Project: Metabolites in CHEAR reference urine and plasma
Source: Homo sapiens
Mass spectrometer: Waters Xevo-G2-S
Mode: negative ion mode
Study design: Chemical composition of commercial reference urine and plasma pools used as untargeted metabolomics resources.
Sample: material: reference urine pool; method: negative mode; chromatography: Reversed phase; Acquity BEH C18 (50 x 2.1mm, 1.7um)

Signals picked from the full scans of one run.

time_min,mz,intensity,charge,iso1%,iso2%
0.52,125.929,3.6e4,-,-,-
0.62,367.217,4.4e4,-,-,-
0.64,273.010,2.8e5,1,12,-
0.64,245.014,1.1e5,-,-,-
0.64,204.999,3.7e4,-,-,-
0.71,341.003,1.7e5,-,-,-
0.71,373.011,1.5e5,-,-,-
0.71,423.009,1.4e5,-,-,-
0.71,358.999,1.3e5,-,-,-
0.71,357.000,1.3e5,-,-,-
0.71,309.001,1.3e5,-,-,-
0.71,351.002,1.2e5,-,-,-
0.71,368.999,1.2e5,-,-,-
0.71,473.008,1.2e5,-,-,-
0.71,455.015,1.1e5,-,-,-
0.71,441.002,1.1e5,-,-,-
0.71,324.995,1.1e5,-,-,-
0.71,505.014,1.1e5,-,-,-
0.71,374.997,1.1e5,-,-,-
0.71,276.995,1.0e5,-,-,-
0.71,330.999,1.0e5,-,-,-
0.71,336.995,1.0e5,-,-,-
0.71,381.002,9.9e4,-,-,-
0.71,487.023,9.8e4,-,-,-
0.71,326.994,9.8e4,-,-,-
0.71,266.990,9.6e4,-,-,-
0.71,385.003,9.5e4,-,-,-
0.71,537.019,9.4e4,-,-,-
0.71,408.998,9.4e4,-,-,-
0.71,264.994,9.3e4,-,-,-
0.71,451.005,9.2e4,-,-,-
0.71,418.999,9.1e4,-,-,-
0.71,298.997,8.8e4,-,-,-
0.71,435.008,8.8e4,-,-,-
0.71,395.004,8.8e4,-,-,-
0.71,291.011,8.7e4,-,-,-
0.71,312.997,8.6e4,-,-,-
0.71,262.997,8.5e4,-,-,-
0.71,555.012,8.5e4,-,-,-
0.71,386.994,8.4e4,-,-,-
